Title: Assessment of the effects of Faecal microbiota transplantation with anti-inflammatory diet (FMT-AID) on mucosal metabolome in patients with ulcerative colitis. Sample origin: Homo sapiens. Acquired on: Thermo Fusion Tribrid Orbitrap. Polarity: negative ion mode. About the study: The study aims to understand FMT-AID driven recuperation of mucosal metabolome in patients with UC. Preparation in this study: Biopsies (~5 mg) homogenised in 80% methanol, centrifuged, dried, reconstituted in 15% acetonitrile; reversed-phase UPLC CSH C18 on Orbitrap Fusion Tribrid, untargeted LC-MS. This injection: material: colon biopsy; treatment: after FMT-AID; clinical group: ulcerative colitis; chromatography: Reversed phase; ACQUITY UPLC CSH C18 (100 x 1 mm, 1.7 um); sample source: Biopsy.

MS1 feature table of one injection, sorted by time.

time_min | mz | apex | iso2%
2.35 | 248.9222 | 1.6e4 | -
2.35 | 159.9653 | 1.5e4 | -
2.35 | 84.0090 | 1.4e4 | -
2.35 | 273.0152 | 1.3e4 | -
2.35 | 402.0119 | 1.1e4 | -
2.37 | 88.0404 | 1.6e5 | -
2.37 | 198.0386 | 9.1e4 | -
2.37 | 161.0456 | 7.5e4 | -
2.37 | 201.9063 | 5.9e4 | -
2.37 | 103.9202 | 5.1e4 | -
2.37 | 389.0037 | 3.8e4 | -
2.37 | 215.0288 | 3.7e4 | -
2.37 | 229.9765 | 3.0e4 | -
2.37 | 264.9816 | 2.2e4 | -
2.37 | 346.9410 | 2.2e4 | -
2.37 | 360.0636 | 2.0e4 | -
2.37 | 386.0252 | 2.0e4 | -
2.37 | 319.0367 | 1.9e4 | -
2.37 | 344.0061 | 1.9e4 | -
2.37 | 346.0065 | 1.6e4 | -
2.37 | 184.0439 | 1.6e4 | -
2.37 | 188.0099 | 1.6e4 | -
2.37 | 104.0208 | 1.6e4 | -
2.37 | 145.0619 | 1.4e4 | -
2.37 | 285.0318 | 1.2e4 | -
2.37 | 112.0405 | 1.2e4 | -
2.37 | 213.1247 | 1.1e4 | -
2.37 | 367.1007 | 1.1e4 | -
2.40 | 326.9726 | 4.9e4 | -
2.40 | 342.9979 | 2.2e4 | -
2.40 | 522.9963 | 2.0e4 | -
2.40 | 100.0039 | 1.7e4 | -
2.40 | 394.9602 | 1.4e4 | -
2.40 | 157.0869 | 1.2e4 | -
2.40 | 231.0151 | 1.1e4 | -
2.43 | 199.9814 | 9.5e4 | -
2.43 | 158.9410 | 2.8e4 | -
2.43 | 194.9275 | 1.8e4 | -
2.43 | 122.8941 | 1.7e4 | -
2.43 | 323.0179 | 1.4e4 | -
